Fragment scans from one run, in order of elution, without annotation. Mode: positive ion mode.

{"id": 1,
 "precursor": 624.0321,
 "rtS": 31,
 "mz": [331.9529,393.9693,413.9757,455.9842,475.9919,477.9883,540.0047,558.0153,622.0288],
 "intensity": [3,3,2,2,4,5,15,4,100]}

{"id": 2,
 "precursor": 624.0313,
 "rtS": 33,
 "mz": [393.9683,413.9740,455.9841,475.9922,477.9870,540.0042,558.0137,622.0286,624.0308],
 "intensity": [3,2,3,3,4,11,4,100,2]}

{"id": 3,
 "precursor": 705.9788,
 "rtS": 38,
 "mz": [150.0519,376.8665,389.7906,413.9761,420.1830,483.9790,517.9922,539.9952,559.7155,582.0097,602.0134,602.0886,603.0162,603.0547,620.1664,623.3485,639.9742,644.0078,645.0166,645.0510,685.9739,705.9783],
 "intensity": [10,12,14,10,10,10,14,13,12,18,35,11,17,12,12,10,11,100,19,17,15,42]}

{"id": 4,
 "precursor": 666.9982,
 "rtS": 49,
 "mz": [313.1633,362.8224,372.2386,404.7862,457.9691,464.9377,475.9919,477.9702,482.9824,519.9917,540.0011,547.2576,553.1744,558.0125,586.5289,602.0037,602.0372,617.0073,622.0262,623.0284,624.0350,625.0270],
 "intensity": [6,6,6,6,6,7,7,7,6,6,11,6,6,6,7,8,6,6,100,36,10,7]}

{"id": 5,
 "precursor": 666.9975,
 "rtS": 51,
 "mz": [138.0542,243.1718,248.9777,249.9855,335.8621,354.3383,393.9630,411.2304,411.8030,413.9720,477.9887,478.9634,512.7531,518.0736,529.2405,539.1502,540.0094,541.0627,602.0187,622.0231,622.0913,623.0285],
 "intensity": [9,8,7,8,8,7,8,8,7,10,13,8,8,7,7,8,17,8,14,100,9,18]}

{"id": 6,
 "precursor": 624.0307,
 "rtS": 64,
 "mz": [393.9684,413.9739,455.9853,475.9916,477.9872,540.0038,558.0144,622.0286,624.0320],
 "intensity": [3,2,3,3,5,12,4,100,3]}

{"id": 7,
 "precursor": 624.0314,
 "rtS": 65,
 "mz": [393.9687,413.9747,415.9701,455.9846,475.9915,477.9874,540.0042,558.0132,622.0285],
 "intensity": [4,2,2,3,3,5,12,4,100]}

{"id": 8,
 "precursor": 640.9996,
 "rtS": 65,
 "mz": [121.1021,165.0094,251.9727,269.0352,332.9542,370.8363,437.2046,455.9916,501.7359,501.9941,518.0002,519.9907,538.0128,539.9988,562.0068,563.6634,582.0113,597.1628,602.0187,603.0239,619.9411,622.0342],
 "intensity": [12,13,15,12,12,12,14,15,15,14,15,16,15,21,26,12,28,12,100,34,13,12]}

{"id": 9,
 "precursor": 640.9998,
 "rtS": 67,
 "mz": [287.0673,288.9293,290.0725,351.9504,370.9473,417.8393,455.9812,462.0704,500.2408,501.9851,517.9997,522.0945,540.0020,562.0065,582.0049,602.0204,603.0242,617.9550,619.9686,620.9606,637.9799,640.9998],
 "intensity": [10,14,12,11,11,11,12,11,13,10,15,12,16,11,14,100,60,15,17,13,14,12]}

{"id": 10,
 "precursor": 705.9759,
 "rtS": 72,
 "mz": [125.0247,149.0576,179.9939,216.1476,270.0042,427.8451,519.9845,548.8023,582.0099,582.0526,583.0245,586.0089,599.9588,602.0155,603.0236,614.8267,622.0208,644.0012,645.0055,685.9680,686.9791,705.9796],
 "intensity": [11,11,13,19,11,14,12,11,15,12,11,11,13,42,17,12,24,100,25,11,14,47]}

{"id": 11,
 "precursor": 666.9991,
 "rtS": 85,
 "mz": [127.9893,158.9557,178.9341,289.9541,313.2020,340.0058,340.2001,353.9435,380.1614,393.9578,413.7861,462.1517,517.5581,531.8641,537.8126,539.9990,576.0861,587.0827,602.0118,622.0245,623.0250,624.0349],
 "intensity": [7,8,8,7,8,7,8,7,9,7,7,8,7,8,8,10,7,8,12,100,11,7]}

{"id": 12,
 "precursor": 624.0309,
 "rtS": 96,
 "mz": [393.9688,413.9752,415.9699,455.9860,475.9906,477.9875,540.0041,558.0140,622.0283,624.0303],
 "intensity": [4,2,2,2,3,5,12,4,100,2]}

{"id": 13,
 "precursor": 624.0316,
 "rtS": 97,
 "mz": [393.9683,413.9742,415.9709,455.9851,475.9911,477.9865,540.0040,558.0133,622.0285,624.0308],
 "intensity": [4,2,2,3,2,5,11,4,100,2]}

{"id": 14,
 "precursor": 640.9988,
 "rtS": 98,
 "mz": [139.9760,145.0204,168.0000,207.9564,279.1840,320.9641,331.9537,332.9976,391.1575,455.9902,457.9903,479.9771,518.0128,520.0016,523.0078,539.9991,542.0135,582.0134,583.0128,602.0193,603.0231,622.0261],
 "intensity": [9,8,8,8,8,8,13,10,8,11,8,8,15,9,8,14,12,18,8,100,24,8]}

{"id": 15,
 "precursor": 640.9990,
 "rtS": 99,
 "mz": [255.9608,274.9325,288.8043,327.9891,409.9858,413.9760,449.8718,455.9854,477.1073,477.9804,478.6760,485.9706,537.9785,539.9995,562.0141,582.0182,602.0250,603.0261,604.0261,617.9744,619.9618,637.9944],
 "intensity": [8,10,8,15,8,10,8,25,10,10,10,8,8,20,9,27,100,14,8,12,16,8]}

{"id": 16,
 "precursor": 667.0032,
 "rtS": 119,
 "mz": [123.9978,177.0195,287.9436,306.1015,338.0111,356.1892,400.8247,415.9724,438.1151,477.9815,497.9982,540.0021,554.0397,558.0050,602.0147,602.0934,622.0270,622.1264,623.0245,624.0534,627.0961,638.9890],
 "intensity": [12,8,9,9,8,9,9,14,8,8,10,12,9,23,15,9,100,10,27,15,8,12]}

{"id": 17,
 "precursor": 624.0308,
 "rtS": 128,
 "mz": [393.9682,455.9848,475.9918,477.9868,540.0042,558.0137,622.0285,624.0304],
 "intensity": [3,3,3,5,12,4,100,3]}

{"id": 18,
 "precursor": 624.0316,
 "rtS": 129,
 "mz": [393.9691,413.9750,415.9710,455.9860,475.9917,477.9883,540.0043,558.0148,622.0286,624.0295],
 "intensity": [3,2,2,3,3,5,11,4,100,3]}

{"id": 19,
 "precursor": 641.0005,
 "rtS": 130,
 "mz": [99.9900,127.9916,179.0139,267.9474,277.1089,289.0917,305.3335,309.9636,393.9722,395.0713,455.9829,520.0048,540.0023,542.0036,562.0046,582.0167,601.7910,602.0197,602.1016,603.0286,617.9780,637.9579],
 "intensity": [8,9,9,8,8,8,9,10,9,9,10,9,14,10,9,13,8,100,15,12,14,11]}

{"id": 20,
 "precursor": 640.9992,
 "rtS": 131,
 "mz": [173.9650,235.8231,329.0016,333.9379,351.9516,371.9742,413.9740,455.9783,517.9990,538.0064,538.4768,540.0109,545.0327,558.0475,562.0018,578.5890,582.0199,601.2400,602.0200,603.0195,619.9564,637.9683],
 "intensity": [8,9,8,8,9,9,8,9,16,10,10,17,8,8,13,9,12,8,100,14,9,10]}

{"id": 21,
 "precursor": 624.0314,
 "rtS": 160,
 "mz": [393.9692,413.9750,455.9846,475.9920,477.9876,540.0039,558.0146,622.0288,624.0303],
 "intensity": [3,2,3,3,5,12,4,100,3]}

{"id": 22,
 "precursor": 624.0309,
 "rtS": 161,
 "mz": [393.9688,415.9695,455.9856,475.9913,477.9868,540.0040,558.0142,622.0291,624.0314],
 "intensity": [3,2,2,3,5,11,4,100,2]}

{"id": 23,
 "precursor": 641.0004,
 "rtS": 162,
 "mz": [126.0024,187.1085,200.0470,246.9207,301.1416,349.9740,380.8282,393.9810,442.9463,455.9975,457.9775,475.9977,517.9948,521.9880,538.0147,540.0062,541.9860,567.2603,576.9785,599.9492,602.0159,622.3810],
 "intensity": [12,10,10,10,10,10,10,10,11,12,17,11,15,16,10,11,13,10,11,11,100,10]}

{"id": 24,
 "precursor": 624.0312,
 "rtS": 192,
 "mz": [393.9680,415.9712,455.9861,475.9913,477.9875,540.0046,558.0135,622.0284,624.0315],
 "intensity": [3,2,3,3,5,12,4,100,2]}

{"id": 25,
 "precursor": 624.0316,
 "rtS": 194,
 "mz": [393.9676,413.9740,415.9710,455.9855,475.9914,477.9877,540.0045,558.0140,622.0288,624.0313],
 "intensity": [4,2,2,2,3,5,12,5,100,2]}

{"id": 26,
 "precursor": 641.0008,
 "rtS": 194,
 "mz": [141.9585,165.0247,221.0469,243.9320,248.9810,264.9494,279.9786,282.1013,301.0590,308.9880,331.7621,381.1661,393.9540,418.0103,441.8346,470.7896,473.7011,529.0031,542.0067,582.0231,602.0206,603.0283],
 "intensity": [12,12,11,14,11,11,11,14,11,12,11,11,12,11,11,16,12,12,16,13,100,30]}

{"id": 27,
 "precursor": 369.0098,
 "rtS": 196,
 "mz": [101.0209,122.9950,147.9571,173.0042,180.9072,188.0031,193.9818,205.9862,229.9207,243.9320,247.9319,249.9637,262.8247,268.9277,271.9305,288.9836,289.9508,297.9930,307.9651,309.9462,312.1126,355.9481],
 "intensity": [70,62,74,58,65,61,69,64,92,100,59,64,58,80,79,69,58,64,59,69,66,75]}

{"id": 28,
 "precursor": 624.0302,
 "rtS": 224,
 "mz": [393.9685,475.9911,477.9869,540.0048,558.0131,622.0283,624.0306],
 "intensity": [3,3,4,12,4,100,2]}

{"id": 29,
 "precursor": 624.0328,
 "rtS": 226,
 "mz": [393.9690,413.9747,455.9847,475.9911,477.9878,540.0042,558.0143,622.0290,624.0310],
 "intensity": [3,2,2,3,4,12,4,100,2]}

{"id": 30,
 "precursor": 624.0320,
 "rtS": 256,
 "mz": [393.9692,413.9752,455.9854,475.9900,477.9871,540.0040,541.0067,558.0145,622.0284,624.0312],
 "intensity": [4,2,2,3,5,12,2,4,100,2]}

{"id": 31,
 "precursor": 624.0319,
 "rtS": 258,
 "mz": [393.9684,415.9709,455.9863,475.9917,477.9872,540.0045,541.0057,558.0148,622.0285,624.0304],
 "intensity": [3,2,3,3,4,13,2,4,100,2]}

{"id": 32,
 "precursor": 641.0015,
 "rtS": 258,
 "mz": [125.0293,177.9623,239.0883,266.9267,284.1348,295.0672,318.9909,330.1384,334.8503,342.9298,358.9634,400.4152,401.7886,430.0975,454.1023,457.9736,473.9087,496.9743,537.9835,584.9032,602.0186,603.0169],
 "intensity": [12,11,11,11,13,13,10,10,11,13,11,12,11,13,11,13,12,11,11,11,100,12]}

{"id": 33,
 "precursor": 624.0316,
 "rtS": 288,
 "mz": [393.9692,413.9748,415.9705,455.9850,475.9913,477.9873,540.0044,558.0151,622.0284,624.0306],
 "intensity": [4,2,2,3,3,5,12,4,100,2]}

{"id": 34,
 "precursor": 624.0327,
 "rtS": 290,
 "mz": [393.9696,415.9713,455.9859,475.9923,477.9874,540.0043,558.0149,622.0289,624.0319],
 "intensity": [3,2,3,3,5,12,4,100,2]}

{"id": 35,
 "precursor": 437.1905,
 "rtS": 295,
 "mz": [112.9536,126.9817,129.1004,131.9984,133.9628,141.9578,176.9138,207.0946,222.1151,223.0195,225.8694,249.1473,266.9949,285.9101,285.9941,319.2111,322.1870,326.8779,389.8812,396.7800,405.2866,437.1897],
 "intensity": [8,8,7,9,7,13,7,7,7,9,7,7,7,7,8,9,7,10,7,7,7,100]}

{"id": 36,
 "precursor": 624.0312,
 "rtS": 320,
 "mz": [393.9689,413.9754,415.9711,455.9861,475.9916,477.9875,540.0040,558.0148,622.0285,624.0313],
 "intensity": [3,2,2,3,3,5,12,5,100,2]}

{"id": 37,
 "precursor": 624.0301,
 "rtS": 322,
 "mz": [331.9515,393.9684,455.9860,475.9915,477.9874,540.0043,558.0140,622.0286,624.0300],
 "intensity": [2,3,3,4,6,12,4,100,2]}

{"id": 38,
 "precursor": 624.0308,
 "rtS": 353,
 "mz": [331.9516,393.9688,413.9746,455.9865,475.9920,477.9878,540.0038,558.0145,622.0285,624.0304],
 "intensity": [3,3,2,3,4,5,13,4,100,2]}

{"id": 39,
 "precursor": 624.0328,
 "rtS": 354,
 "mz": [393.9682,413.9749,415.9711,455.9862,475.9917,477.9876,540.0036,558.0145,622.0283,624.0316],
 "intensity": [3,2,2,3,3,6,14,4,100,2]}

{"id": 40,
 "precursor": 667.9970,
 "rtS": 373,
 "mz": [130.0689,130.9682,144.1052,149.0942,185.0777,250.9358,272.0203,292.2163,321.0427,322.1585,331.8056,411.3396,434.8472,438.9688,475.9907,503.9247,519.4413,521.8179,580.3788,612.3605,622.0283,623.0277],
 "intensity": [10,15,12,12,12,13,11,11,11,10,11,11,12,13,15,12,12,20,10,11,100,36]}

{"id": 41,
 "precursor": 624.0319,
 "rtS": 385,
 "mz": [331.9521,393.9697,415.9707,455.9847,475.9914,477.9883,540.0043,558.0140,622.0281,624.0322],
 "intensity": [2,4,2,4,4,6,14,4,100,2]}

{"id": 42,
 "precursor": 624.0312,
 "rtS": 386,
 "mz": [393.9686,413.9751,455.9850,475.9910,477.9868,540.0042,558.0140,622.0286,624.0321],
 "intensity": [4,2,3,3,6,15,4,100,3]}

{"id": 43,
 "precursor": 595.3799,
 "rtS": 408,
 "mz": [122.0775,138.9081,149.0238,156.0719,186.1285,232.9991,243.1318,274.1094,290.8723,291.0181,301.1455,303.1425,315.2213,317.1125,318.1187,319.1189,321.2423,328.1119,355.1175,357.2370,396.3804,595.3778],
 "intensity": [7,7,14,9,10,10,8,8,9,8,14,9,9,19,11,9,8,9,9,9,9,100]}

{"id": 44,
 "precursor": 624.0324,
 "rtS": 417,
 "mz": [331.9513,393.9689,455.9859,475.9920,477.9878,540.0046,558.0152,622.0286,624.0320],
 "intensity": [2,3,3,3,5,13,4,100,3]}

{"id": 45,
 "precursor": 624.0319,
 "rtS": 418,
 "mz": [331.9522,393.9698,413.9766,415.9711,455.9847,475.9919,477.9886,540.0051,558.0146,622.0292,624.0339],
 "intensity": [2,4,2,2,3,3,5,12,4,100,3]}

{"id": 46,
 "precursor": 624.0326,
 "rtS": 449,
 "mz": [331.9518,393.9688,413.9755,415.9724,455.9853,475.9917,477.9881,540.0045,558.0139,622.0286,624.0322],
 "intensity": [2,4,2,2,3,3,5,14,4,100,2]}

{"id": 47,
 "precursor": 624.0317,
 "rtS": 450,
 "mz": [393.9697,413.9753,415.9705,455.9846,475.9915,477.9877,540.0055,558.0151,622.0288,624.0322],
 "intensity": [3,2,3,2,3,6,13,5,100,2]}

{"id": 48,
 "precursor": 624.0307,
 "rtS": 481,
 "mz": [331.9529,393.9696,413.9761,415.9710,455.9854,475.9919,477.9875,540.0049,541.0070,558.0147,622.0285,624.0305],
 "intensity": [2,3,2,2,4,3,5,13,2,4,100,3]}

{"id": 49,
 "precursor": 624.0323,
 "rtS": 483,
 "mz": [331.9514,393.9691,413.9760,455.9859,475.9912,477.9872,540.0042,541.0074,558.0144,622.0285,624.0316],
 "intensity": [2,3,2,4,4,5,13,2,5,100,3]}

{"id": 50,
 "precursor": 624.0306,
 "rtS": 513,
 "mz": [331.9527,393.9681,413.9752,455.9853,475.9931,477.9878,540.0044,558.0136,622.0283,624.0321],
 "intensity": [2,4,2,3,3,5,12,4,100,3]}

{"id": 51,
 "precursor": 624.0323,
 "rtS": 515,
 "mz": [331.9526,393.9696,413.9756,415.9712,455.9859,475.9913,477.9875,540.0054,541.0059,558.0150,622.0284],
 "intensity": [2,3,2,2,2,3,5,11,2,4,100]}

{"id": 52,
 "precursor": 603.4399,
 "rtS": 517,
 "mz": [121.0629,163.1509,219.2098,270.0766,319.2575,321.2531,327.2665,339.1822,345.1830,351.2662,352.0303,364.9806,389.2930,399.1319,404.2632,423.9410,479.2032,488.5032,491.0503,496.6780,587.0450,603.4417],
 "intensity": [13,10,10,10,10,12,10,10,11,10,11,10,10,10,10,10,10,11,10,11,10,100]}

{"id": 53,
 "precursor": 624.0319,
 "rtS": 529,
 "mz": [393.9684,413.9743,455.9860,475.9913,477.9879,540.0042,558.0135,622.0285,624.0320],
 "intensity": [3,2,3,3,6,13,5,100,2]}

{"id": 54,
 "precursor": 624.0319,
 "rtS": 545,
 "mz": [393.9680,413.9737,415.9707,455.9842,475.9909,477.9874,540.0040,541.0060,558.0137,622.0282,624.0316],
 "intensity": [4,2,2,2,3,5,13,2,4,100,3]}

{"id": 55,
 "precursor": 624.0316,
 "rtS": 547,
 "mz": [331.9528,393.9684,413.9743,415.9708,455.9838,475.9925,477.9869,540.0042,558.0145,622.0280,624.0318],
 "intensity": [2,3,2,3,4,4,6,14,5,100,2]}

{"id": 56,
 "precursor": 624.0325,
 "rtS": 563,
 "mz": [393.9684,413.9753,455.9859,475.9932,477.9874,540.0048,558.0143,622.0288,624.0314],
 "intensity": [3,2,3,3,5,13,4,100,2]}

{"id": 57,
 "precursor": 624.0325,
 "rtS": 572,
 "mz": [331.9524,393.9687,413.9749,415.9718,455.9850,475.9922,477.9878,540.0051,541.0062,558.0146,622.0289,624.0332],
 "intensity": [3,4,2,2,3,3,6,14,2,5,100,3]}

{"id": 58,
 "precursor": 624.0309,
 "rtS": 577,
 "mz": [351.9587,393.9693,413.9761,455.9865,475.9912,477.9881,540.0043,541.0074,558.0146,622.0291,624.0312],
 "intensity": [2,4,3,3,4,5,14,3,5,100,3]}

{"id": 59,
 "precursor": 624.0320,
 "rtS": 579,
 "mz": [393.9691,413.9743,455.9846,475.9918,477.9883,540.0047,558.0145,622.0287,624.0314],
 "intensity": [4,2,3,3,4,12,5,100,2]}

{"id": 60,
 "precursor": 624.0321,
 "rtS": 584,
 "mz": [393.9684,415.9697,455.9854,475.9918,477.9877,540.0044,558.0146,622.0284,624.0311],
 "intensity": [3,2,3,3,5,14,5,100,3]}

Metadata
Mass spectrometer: maXis
Method: organic extract, maXis
Run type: blank
Title: Human dataset
